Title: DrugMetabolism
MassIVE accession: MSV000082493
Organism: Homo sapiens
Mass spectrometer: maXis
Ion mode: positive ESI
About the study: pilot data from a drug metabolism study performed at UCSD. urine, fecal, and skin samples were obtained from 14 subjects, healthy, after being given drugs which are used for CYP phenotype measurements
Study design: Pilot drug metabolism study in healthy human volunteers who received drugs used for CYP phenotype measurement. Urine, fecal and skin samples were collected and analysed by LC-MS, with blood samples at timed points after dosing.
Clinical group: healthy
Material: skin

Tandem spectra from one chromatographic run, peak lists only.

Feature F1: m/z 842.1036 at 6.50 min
186.1204:596
233.1745:238
244.1651:397
273.1875:409
302.2155:318
365.1321:414
446.2929:244
499.3485:420
505.3381:380
563.3886:397
679.4608:358
839.6176:477
840.5620:267
842.1072:999

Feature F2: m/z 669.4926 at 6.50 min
101.0945:67
217.0789:73
217.1830:65
267.1759:69
308.2729:73
311.2923:71
337.1096:61
365.1354:147
445.2772:87
627.2774:69
666.5192:167
667.4930:134
667.5464:124
669.4916:999

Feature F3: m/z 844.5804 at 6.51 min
157.1006:11
186.1226:12
215.1427:11
273.1841:10
389.2533:15
447.2970:15
505.3451:10
563.3702:19
679.4575:14
737.4924:11
841.5923:17
842.1025:52
842.6076:46
844.5800:999

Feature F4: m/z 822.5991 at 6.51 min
87.0390:190
108.0812:440
115.0711:285
117.0870:953
137.1037:524
157.1213:361
166.1261:450
175.1317:999
204.1521:415
233.1725:991
262.1966:448
291.2146:587
349.2554:247
425.3052:205

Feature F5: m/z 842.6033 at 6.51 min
186.1210:219
233.1730:199
244.1650:314
331.2218:243
365.1265:206
366.1282:202
447.2893:294
499.3359:584
505.3357:364
563.3951:361
679.4629:223
737.5042:341
841.0931:334
842.5999:999

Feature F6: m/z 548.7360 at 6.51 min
87.0375:363
108.0821:348
115.0725:355
117.0890:999
137.1045:400
157.1184:170
166.1248:266
173.1205:163
175.1289:873
195.1480:189
233.1819:229
291.2155:189
338.1292:159
367.2837:163

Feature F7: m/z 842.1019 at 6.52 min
117.0866:229
175.1334:126
186.1196:139
244.1633:244
302.2040:139
331.2396:175
360.2510:293
389.2529:165
563.3763:150
679.4525:287
834.5805:150
839.6024:156
840.1296:180
842.1025:999

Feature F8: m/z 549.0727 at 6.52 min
87.0389:352
99.0760:771
101.0944:192
108.0810:999
115.0711:188
117.0864:444
137.1055:392
157.1181:268
166.1241:483
175.1329:683
231.1652:260
337.1035:176
367.2668:192
493.9994:204

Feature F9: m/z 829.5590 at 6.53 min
101.0902:336
117.0878:357
175.1299:352
186.1213:278
215.1432:271
244.1655:336
273.1865:309
302.2059:307
389.2522:319
447.2991:442
563.3803:276
621.4226:371
737.5049:299
829.5562:999

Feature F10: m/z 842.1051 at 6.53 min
115.0718:99
117.0870:228
157.1181:122
186.1210:178
244.1705:191
302.2103:138
447.3011:181
505.3367:269
525.3566:133
563.3804:105
679.4541:105
737.4969:134
839.6230:123
842.1062:999

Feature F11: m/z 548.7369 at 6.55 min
87.0398:251
99.0742:194
101.0930:93
108.0816:831
115.0752:160
117.0880:999
137.1044:462
157.1197:146
166.1260:109
175.1307:418
204.1548:124
233.1758:328
262.1931:122
291.2194:157

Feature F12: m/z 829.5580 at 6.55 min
117.0865:647
175.1329:783
186.1219:761
215.1432:832
233.1751:559
244.1660:660
273.1835:605
389.2578:520
505.3401:467
563.3771:464
621.4175:487
679.4613:553
737.4977:688
829.5594:999

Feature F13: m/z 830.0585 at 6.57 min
99.0750:454
117.0884:698
175.1321:590
186.1242:854
215.1434:928
233.1754:682
244.1664:733
273.1859:747
302.2075:412
389.2523:566
505.3328:550
621.4185:455
679.4564:413
830.0591:999

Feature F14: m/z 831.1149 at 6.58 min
99.0757:364
117.0868:999
175.1311:530
186.1221:784
244.1656:572
273.1866:908
302.2083:558
447.2928:466
505.3331:430
563.3747:468
621.4179:441
679.4549:544
737.4976:467
829.5559:805

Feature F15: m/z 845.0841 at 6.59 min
117.0864:17
215.1456:16
244.1647:17
331.2274:12
447.2942:21
563.3759:16
621.4196:17
679.4571:18
737.5110:11
842.0946:55
842.5977:49
843.1121:21
843.5793:58
845.0817:999

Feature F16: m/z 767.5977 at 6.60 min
171.1133:45
186.1185:40
206.2079:53
221.1358:46
227.2192:46
251.1433:39
252.0558:43
341.1676:46
451.2156:42
481.2715:42
603.9046:42
764.5688:63
765.5914:221
767.6031:999

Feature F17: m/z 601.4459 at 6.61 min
127.1504:56
176.7935:58
183.0960:68
213.0115:77
269.1255:64
317.1731:505
318.1755:170
365.1476:59
411.3637:999
412.3636:382
558.0178:59
598.4830:135
599.4432:68
601.4452:942

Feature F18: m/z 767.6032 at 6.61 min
108.0878:56
117.0864:61
213.0058:59
277.1395:53
307.2670:74
325.9276:55
365.1310:55
489.8095:66
600.4309:63
666.9047:59
703.0554:55
765.5222:88
765.5878:127
767.5992:999

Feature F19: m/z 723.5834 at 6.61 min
227.2041:90
262.2518:92
307.2619:101
339.3233:82
495.2680:90
551.3345:112
607.3911:305
608.3823:95
663.4483:687
664.4506:202
665.4662:92
685.4310:234
708.5819:77
723.5752:999

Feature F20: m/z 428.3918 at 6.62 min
81.0651:69
107.0829:65
109.0982:70
161.1270:102
175.1460:68
219.1761:68
292.2657:76
311.2966:91
346.3093:70
360.3284:59
409.3414:53
409.3865:144
426.3819:56
428.3897:999

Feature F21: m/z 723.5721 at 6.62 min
440.2038:77
481.2803:75
546.5238:86
551.3172:214
552.3344:116
607.3870:271
663.3975:84
663.4596:506
664.4576:277
685.4324:135
708.5606:98
721.4926:102
721.5545:179
723.5707:999

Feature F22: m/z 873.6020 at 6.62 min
99.0771:66
157.0961:78
157.1183:52
217.1017:74
340.2302:56
341.1956:58
343.2376:52
485.3417:52
529.2410:63
845.4998:56
869.5383:56
871.5770:139
871.6345:97
873.6017:999

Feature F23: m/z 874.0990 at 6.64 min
157.1174:41
232.1687:45
233.1737:60
313.1922:41
505.3566:43
547.4922:40
856.9001:39
870.6060:78
871.1282:74
871.6366:94
872.0991:74
872.3978:39
872.5887:461
874.1061:999

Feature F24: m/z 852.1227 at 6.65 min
101.0933:274
108.0828:509
115.0719:315
117.0873:988
137.1048:375
157.1188:400
159.1335:178
166.1257:194
175.1329:621
195.1485:389
204.1527:219
233.1741:999
262.1931:465
291.2171:463

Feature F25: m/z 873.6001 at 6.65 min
186.1211:38
244.1722:27
311.1845:28
331.2097:26
505.3292:62
563.3635:26
621.4229:34
738.5190:33
862.6072:27
870.1203:29
870.6288:31
871.1181:40
871.6200:90
873.6007:999

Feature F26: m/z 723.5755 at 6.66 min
227.2058:69
262.2540:88
309.2735:72
495.2744:109
546.5265:137
551.3223:185
607.3888:180
663.4579:407
664.4572:219
685.4334:75
708.5771:75
721.4998:95
721.5610:210
723.5735:999

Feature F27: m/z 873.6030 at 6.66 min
186.1284:19
214.1383:21
215.1419:20
233.1737:20
235.1618:21
244.1669:38
563.3796:19
679.4606:18
869.6890:19
870.1207:26
870.6103:30
871.1188:41
871.6224:138
873.6017:999

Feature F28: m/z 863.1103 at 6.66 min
117.0880:999
186.1227:923
214.1363:596
233.1716:648
244.1656:817
273.1873:940
389.2515:651
505.3347:802
563.3942:586
621.4131:672
679.4579:655
737.5040:620
859.0837:665
859.5803:589

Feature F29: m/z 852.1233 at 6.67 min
99.0755:352
101.0919:265
108.0829:336
115.0698:391
117.0881:593
137.1034:268
157.1223:280
166.1273:487
175.1325:999
204.1502:324
233.1733:764
262.1982:384
291.2165:563
349.2599:222

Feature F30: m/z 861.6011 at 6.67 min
117.0859:438
175.1318:650
215.1436:308
233.1721:415
244.1655:463
273.1851:519
302.2070:517
389.2504:330
505.3383:438
563.3756:359
679.4625:408
858.5798:882
859.0809:999
859.5805:418

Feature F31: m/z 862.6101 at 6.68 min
81.0258:419
117.0864:553
175.1318:450
186.1238:553
215.1439:673
233.1763:472
244.1670:655
273.1879:649
302.2066:478
389.2538:367
563.3777:364
858.5831:600
859.0730:999
859.5863:543

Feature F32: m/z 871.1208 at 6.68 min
157.1202:556
233.1736:421
273.1861:345
331.2256:481
447.2885:518
505.3249:804
563.3818:683
621.4114:533
679.4675:398
680.4562:436
737.5055:759
795.5490:609
869.1425:406
871.1202:999

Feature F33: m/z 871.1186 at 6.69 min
186.1292:176
233.1796:204
235.1591:174
331.2294:185
447.2833:208
505.3323:208
563.3776:191
621.4120:180
679.4564:231
680.4557:142
737.5012:168
795.5398:155
796.5515:148
871.1207:999

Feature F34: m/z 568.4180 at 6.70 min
87.0361:120
99.0763:331
108.0826:345
117.0874:999
137.1065:211
157.1263:162
166.1284:166
175.1305:270
204.1573:150
233.1758:429
310.3119:338
411.3600:256
565.5624:230
566.5786:183

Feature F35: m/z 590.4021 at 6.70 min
108.0777:69
175.0886:61
175.1313:70
181.0953:75
194.0979:59
194.8019:65
232.1134:70
233.1089:69
233.1705:65
249.0640:120
310.3094:88
331.2075:96
505.3522:82
590.3980:999

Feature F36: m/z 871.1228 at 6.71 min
99.0765:369
157.1052:190
244.1668:272
389.2503:219
447.2923:200
505.3373:329
563.3803:169
621.4138:268
679.4507:396
737.5015:200
738.5112:160
862.6223:179
869.1463:177
871.1203:999

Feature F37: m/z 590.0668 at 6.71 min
135.1008:53
193.7740:174
194.1012:71
213.1171:132
215.1520:46
227.1987:53
262.1370:66
290.1529:65
327.3363:56
337.1135:51
357.2068:89
467.3189:77
587.5568:61
590.0649:999

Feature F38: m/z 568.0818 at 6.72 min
87.0380:185
99.0757:200
108.0826:999
117.0867:605
137.1032:263
157.1196:116
166.1238:97
175.1325:605
233.1765:297
251.1937:98
291.2171:105
299.3076:158
411.3594:886
412.3652:199

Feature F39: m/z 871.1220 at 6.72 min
157.1184:270
175.1315:200
186.1208:246
273.1832:224
389.2516:208
447.3084:330
505.3335:393
506.3324:253
563.3667:205
621.4179:244
679.4598:408
737.4927:241
795.5360:229
871.1221:999

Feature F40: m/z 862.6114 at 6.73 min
117.0879:780
175.1324:576
186.1222:816
215.1442:623
244.1655:999
273.1869:734
302.2086:527
447.2961:504
505.3353:443
563.3774:425
621.4198:460
679.4582:423
858.5786:481
859.0818:448

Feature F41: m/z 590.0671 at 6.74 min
157.1266:62
193.7718:117
194.1044:70
195.1023:76
227.1992:68
233.1083:88
262.1382:55
329.1782:65
329.6909:52
337.1099:56
415.2518:62
438.2852:58
487.3223:51
590.0649:999

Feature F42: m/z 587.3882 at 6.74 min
175.0932:406
186.1207:504
193.7717:804
203.0836:374
213.1153:479
232.1057:398
235.1579:406
244.1707:609
261.1368:374
291.1494:341
320.1698:333
389.2533:439
444.2538:374
558.0200:999

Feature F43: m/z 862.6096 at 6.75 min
117.0883:540
175.1314:456
186.1233:999
215.1437:875
244.1653:804
273.1865:818
302.2077:525
331.2270:367
447.2964:480
563.3828:352
621.4174:384
679.4619:365
737.5004:428
859.0718:343

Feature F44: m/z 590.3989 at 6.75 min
175.0966:77
206.1395:116
232.1183:124
233.1770:70
248.1678:123
251.8108:72
310.3082:102
329.1867:91
357.7123:88
389.2451:105
411.3571:74
438.3077:79
438.7878:70
590.4015:999

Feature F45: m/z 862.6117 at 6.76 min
117.0871:689
175.1309:687
186.1227:940
215.1444:739
244.1661:999
273.1873:870
302.2077:917
447.2972:449
505.3332:412
563.3765:413
621.4178:430
679.4566:520
737.4993:386
859.0765:385

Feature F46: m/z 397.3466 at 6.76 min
83.0801:79
116.9673:74
119.9533:60
161.0832:65
163.1458:55
261.2592:120
271.2062:58
276.2811:63
307.1678:55
334.1955:65
347.9930:70
395.3332:58
395.3638:147
397.3505:999

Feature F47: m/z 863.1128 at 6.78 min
117.0871:443
157.1195:327
175.1329:389
186.1233:584
215.1427:526
233.1737:387
244.1646:999
273.1876:638
302.2063:349
447.2955:412
505.3376:325
563.3760:370
621.4198:430
853.5809:333

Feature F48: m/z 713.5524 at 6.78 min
99.0440:27
135.9676:26
186.0038:33
193.9480:27
227.2017:31
264.0680:28
365.1330:45
464.4190:30
666.0970:32
690.9164:32
711.4136:34
711.5078:28
711.5574:34
713.5526:999

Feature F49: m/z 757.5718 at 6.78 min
175.1425:70
193.0804:47
195.1484:56
262.1898:44
350.2684:47
411.3663:62
445.2314:59
711.3339:55
753.5738:48
754.4916:50
754.5732:52
755.5121:45
755.6077:52
757.5772:999

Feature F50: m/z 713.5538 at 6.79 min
171.1473:29
307.2642:23
337.0912:28
365.1478:30
368.1340:28
401.1777:31
502.2936:25
545.5526:28
677.3830:29
703.4901:26
710.5891:41
711.5159:37
711.6934:27
713.5531:999

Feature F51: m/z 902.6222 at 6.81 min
101.0926:54
116.9862:60
175.1349:74
186.1248:76
273.1714:61
280.1815:74
447.2932:67
454.4344:54
898.6295:54
899.1274:61
899.6228:90
899.6846:63
900.6205:96
902.6187:999

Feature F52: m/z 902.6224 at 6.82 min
117.0878:44
186.1217:46
357.0694:33
418.2676:29
448.2870:28
563.3690:42
737.5278:31
898.5640:29
899.6157:35
899.6612:34
900.1550:71
900.6116:54
900.7886:37
902.6190:999

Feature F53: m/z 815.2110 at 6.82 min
239.0924:223
281.0504:151
299.0593:345
313.1141:89
355.0722:999
356.0678:219
357.0697:87
358.0716:95
415.0388:130
429.0914:108
503.1228:108
577.1283:134
811.6344:93
813.6273:174

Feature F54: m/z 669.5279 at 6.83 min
233.1633:46
285.2117:33
325.1966:68
346.2585:35
348.6986:37
365.1387:35
375.1980:33
394.3728:34
423.1976:34
423.3818:37
499.2734:42
552.3457:33
666.5314:47
669.5263:999

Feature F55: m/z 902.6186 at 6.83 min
117.0873:53
186.1251:26
244.1610:35
447.3011:59
563.3814:34
589.4830:25
855.5943:27
873.5978:27
899.1330:58
899.6954:34
899.8257:33
900.1466:219
900.6321:77
902.6204:999

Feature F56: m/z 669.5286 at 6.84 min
135.1167:40
139.0362:35
227.1974:36
325.2024:49
326.2018:45
355.1409:44
365.1370:89
366.1448:35
569.3287:33
643.5825:30
662.2184:42
666.5202:45
667.6540:35
669.5277:999

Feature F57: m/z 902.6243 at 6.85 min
117.0907:25
175.1311:18
273.1870:19
331.2242:42
331.7344:19
447.2923:21
562.3642:19
679.4631:27
737.4880:20
795.5489:20
899.6422:44
900.1425:146
900.6420:121
902.6211:999

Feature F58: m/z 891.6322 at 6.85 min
117.0878:237
185.1156:279
206.1345:315
215.1443:441
233.1734:281
244.1669:353
273.1877:492
302.2046:355
331.2323:275
505.3356:264
563.3764:283
887.5989:648
888.1013:999
888.5989:500

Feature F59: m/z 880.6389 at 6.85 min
108.0830:371
115.0711:293
117.0885:426
157.1204:288
175.1313:999
200.1211:263
204.1514:401
217.1048:440
233.1735:766
262.1941:365
291.2155:606
320.2379:407
349.2573:412
367.2649:266

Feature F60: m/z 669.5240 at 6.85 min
161.9759:36
229.2027:35
233.1476:52
249.0663:31
311.2889:39
316.6587:44
325.1934:41
365.1377:83
383.2132:43
409.3878:32
655.4536:32
667.3898:32
667.4967:47
669.5259:999

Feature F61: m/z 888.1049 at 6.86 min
175.1314:313
185.1138:253
186.1223:304
215.1448:352
244.1669:367
273.1870:223
302.2111:280
389.2573:212
445.2799:241
619.4122:207
621.4231:268
737.4942:298
795.5338:250
888.0964:999

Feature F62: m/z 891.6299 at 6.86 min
117.0864:814
157.1198:414
175.1323:431
186.1239:543
215.1432:450
233.1721:336
244.1633:656
273.1883:817
302.2093:613
447.2963:423
737.4973:326
887.6064:773
888.0997:999
888.6049:839

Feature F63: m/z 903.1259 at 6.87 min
117.0879:20
186.1262:18
273.1836:25
447.2909:32
505.3376:18
621.4169:46
679.4620:25
899.1370:20
899.6205:24
900.1428:70
900.6425:45
901.1382:31
901.6118:253
903.1208:999

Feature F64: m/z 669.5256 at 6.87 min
139.0712:32
221.0201:37
227.1501:31
228.2160:31
255.1551:29
261.1078:37
325.2010:56
365.1230:58
613.4341:30
666.4445:31
666.5319:33
667.5141:29
667.5588:40
669.5245:999

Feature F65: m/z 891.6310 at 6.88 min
117.0873:621
175.1308:608
215.1460:518
233.1746:312
244.1657:638
273.1881:606
302.2076:613
331.2303:362
505.3342:312
679.4651:382
737.4952:344
887.6032:520
888.0991:999
888.6026:480

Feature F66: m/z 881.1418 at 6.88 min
87.0394:309
99.0755:228
115.0718:279
117.0874:887
137.1021:550
157.1206:241
166.1234:200
175.1314:999
204.1530:550
233.1746:730
262.1980:369
291.2168:279
349.2569:200
407.2985:208

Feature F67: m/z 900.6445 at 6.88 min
117.0869:204
215.1422:221
244.1656:191
447.2873:254
505.3308:257
563.3729:237
621.4297:227
680.4659:221
737.5005:386
738.5113:181
795.5378:264
853.5837:237
854.5876:198
900.6432:999

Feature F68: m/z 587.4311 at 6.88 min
87.0388:187
99.0750:242
108.0824:730
117.0888:999
137.1030:321
157.1222:170
175.1314:609
233.1708:511
291.2233:301
309.2252:144
425.3105:223
483.3568:236
558.0216:308
585.4380:151

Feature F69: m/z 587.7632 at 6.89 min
87.0386:154
99.0767:366
108.0829:879
115.0709:208
117.0874:999
137.1037:766
157.1172:205
175.1313:890
204.1523:240
233.1739:499
262.1970:169
507.4208:233
558.0188:244
586.0504:505

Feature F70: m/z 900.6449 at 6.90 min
157.1165:136
175.1300:227
215.1435:227
273.1814:134
302.2087:148
389.2535:207
447.2929:154
505.3299:201
563.3812:267
621.4228:237
679.4609:247
737.4987:180
738.4978:195
900.6479:999

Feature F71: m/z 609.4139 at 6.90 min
81.0268:65
193.7705:80
203.0921:70
214.1189:57
232.1127:85
273.1848:62
319.1737:63
357.2014:71
358.2014:63
415.2423:60
529.4143:219
530.4283:53
607.4127:56
609.4150:999

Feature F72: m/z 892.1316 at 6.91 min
101.0917:598
117.0871:634
175.1306:529
186.1232:736
215.1452:786
244.1657:877
273.1867:937
302.2079:999
331.2272:519
447.2961:568
505.3338:515
679.4557:526
795.5463:727
888.0977:470

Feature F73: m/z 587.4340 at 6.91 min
87.0393:162
99.0775:131
108.0814:514
115.0713:259
117.0867:999
137.1040:358
159.1359:100
166.1253:182
173.1107:103
175.1303:613
233.1742:96
262.1967:92
291.2159:186
558.0218:259

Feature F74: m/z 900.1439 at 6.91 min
117.0863:630
175.1288:512
186.1227:336
233.1753:290
273.1893:357
389.2531:361
447.2902:436
503.3208:361
621.4153:789
622.4141:298
679.4612:839
737.4954:713
795.5386:369
900.1423:999

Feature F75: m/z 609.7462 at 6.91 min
115.0712:84
143.0653:46
155.0842:53
186.1189:51
194.1052:69
234.1054:54
247.0462:46
261.1354:54
267.1811:64
290.1654:55
427.7980:50
529.4052:231
598.3208:62
609.7466:999

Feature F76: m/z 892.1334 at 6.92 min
117.0872:685
175.1313:546
186.1225:571
215.1429:564
244.1650:823
273.1859:999
302.2084:646
331.2312:454
447.2937:475
505.3384:396
563.3750:389
621.4177:593
737.5001:490
888.0972:410

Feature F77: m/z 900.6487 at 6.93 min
215.1449:245
233.1759:153
273.1853:162
360.2447:191
447.2990:293
505.3351:196
563.3777:382
621.4191:263
679.4586:376
680.4695:149
737.4976:220
795.5430:162
899.1444:187
900.6438:999

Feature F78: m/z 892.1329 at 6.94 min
99.0762:412
117.0874:723
175.1312:588
186.1221:895
215.1447:539
233.1741:567
244.1657:848
273.1867:999
302.2084:549
331.2275:561
563.3798:662
621.4169:517
737.5018:476
795.5408:439

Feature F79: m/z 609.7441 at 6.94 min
87.0416:45
117.0877:49
155.0770:62
157.1022:49
175.1321:45
261.1262:57
291.1555:50
300.1585:41
386.7185:55
389.2600:48
447.2926:47
529.4076:62
607.5629:45
609.7488:999

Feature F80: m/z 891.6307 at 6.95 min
101.0915:541
117.0879:547
175.1316:765
186.1221:847
215.1440:844
244.1667:999
273.1878:828
302.2062:729
331.2288:578
389.2576:746
447.2973:495
563.3815:546
621.4180:496
679.4635:660

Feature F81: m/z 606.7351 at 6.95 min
108.0813:279
115.0752:292
175.1293:331
193.7744:396
203.0905:350
213.1161:305
213.7838:285
227.2000:999
267.1715:279
291.1593:279
357.7003:402
529.4139:376
603.5219:331
604.4848:422

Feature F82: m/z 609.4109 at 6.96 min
99.0756:155
117.0876:174
175.1285:94
203.0915:106
233.1309:113
233.1762:100
249.0570:142
261.1350:132
319.6773:87
329.1843:87
529.3970:106
530.4091:98
563.3777:145
609.4149:999

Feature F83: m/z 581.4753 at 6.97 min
177.1606:42
263.2343:117
268.1647:41
281.2468:215
295.8076:42
299.2538:111
352.1398:53
532.5428:45
561.4915:77
563.5215:57
578.6685:114
579.5171:45
579.6837:45
581.4762:999

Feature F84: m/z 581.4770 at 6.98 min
117.0901:35
157.0825:43
281.2183:43
281.2522:33
407.3805:50
449.3198:37
461.4261:43
489.0244:40
545.2575:40
563.4496:43
565.5312:79
578.4664:45
578.6536:75
581.4750:999

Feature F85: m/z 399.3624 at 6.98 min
101.0921:119
114.0387:109
163.0738:129
177.1361:106
203.1557:122
288.9801:109
299.1637:119
328.0097:109
344.9582:106
347.9924:179
368.2451:109
378.0081:189
397.3279:122
399.3655:999

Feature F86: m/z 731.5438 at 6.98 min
101.0924:121
130.0709:140
342.2198:112
367.0369:128
438.7995:112
651.3864:100
686.0164:137
727.5047:128
728.0114:216
728.5148:289
728.5838:121
729.5379:194
729.5792:176
731.5388:999

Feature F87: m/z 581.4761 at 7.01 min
137.0202:34
198.9663:32
281.2353:32
337.1107:33
365.1270:32
411.3593:166
412.3740:89
413.3701:41
490.0567:34
558.0118:68
563.5078:34
578.6661:89
579.4799:48
581.4741:999

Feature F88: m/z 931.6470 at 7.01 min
225.0676:70
302.2144:94
317.3108:68
332.2223:61
558.1991:64
561.3748:64
563.3812:64
926.9548:68
928.6659:101
929.1615:70
929.4739:64
929.6666:114
930.1066:75
931.6447:999

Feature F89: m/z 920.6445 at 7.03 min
99.0759:165
101.0917:210
117.0865:203
175.1311:195
214.1394:153
331.2281:198
447.3101:176
505.3432:181
621.4140:246
679.4628:184
916.6196:467
917.1246:999
917.6198:248
918.6336:160

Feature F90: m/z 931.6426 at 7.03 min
186.1303:44
206.1355:40
215.1430:57
244.1673:46
289.0692:38
621.4216:43
739.5075:50
793.5261:41
795.5440:57
853.5853:45
928.6562:68
929.1658:99
929.6688:109
931.6398:999

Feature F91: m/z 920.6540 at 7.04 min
101.0923:373
117.0888:290
157.1209:285
185.1129:598
186.1225:456
214.1342:251
244.1638:520
273.1871:461
302.2064:531
389.2675:269
795.5380:272
916.6299:285
917.1176:999
917.6223:906
